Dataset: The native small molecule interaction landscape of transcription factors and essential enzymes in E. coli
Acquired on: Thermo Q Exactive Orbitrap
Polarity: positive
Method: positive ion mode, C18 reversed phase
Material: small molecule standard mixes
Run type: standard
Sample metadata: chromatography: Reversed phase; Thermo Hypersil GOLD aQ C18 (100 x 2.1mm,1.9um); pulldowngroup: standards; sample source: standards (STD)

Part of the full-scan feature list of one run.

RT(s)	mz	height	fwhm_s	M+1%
546	367.210	4.7e4	18	-
546	339.251	4.7e4	7	-
546	194.118	4.3e4	14	-
546	329.157	4.3e4	6	-
546	385.293	4.1e4	14	-
547	621.630	1.6e5	21	49
547	309.241	4.0e4	12	-
548	265.142	4.2e4	12	-
548	163.148	3.7e4	5	-
549	262.238	4.6e4	22	-
549	231.251	4.4e4	19	-
550	802.388	7.3e4	12	-
550	337.162	5.1e4	10	-
550	180.102	4.2e4	7	-
550	335.220	3.8e4	10	-
551	605.623	7.3e4	17	-
551	439.451	5.8e4	11	-
551	706.744	4.6e4	13	-
552	795.475	2.1e5	17	47
552	265.105	4.1e4	13	-
553	484.472	7.3e4	28	-
553	679.428	5.3e4	5	-
553	285.131	5.2e4	23	-
554	619.525	5.7e4	8	-
554	661.537	5.3e4	14	-
554	413.324	4.8e4	12	-
554	519.439	4.5e4	7	-
555	369.188	5.4e4	45	-
555	329.158	4.8e4	8	-
555	307.225	4.4e4	14	-
556	789.417	6.0e4	12	-
556	203.004	5.1e4	7	-
556	191.143	4.1e4	11	-
557	239.089	5.1e4	19	-
558	343.268	4.0e4	10	-
559	369.282	4.8e4	30	-
559	551.502	4.7e4	5	-
560	311.257	4.4e4	22	-
560	377.326	4.0e4	6	-
561	353.157	5.1e4	30	-
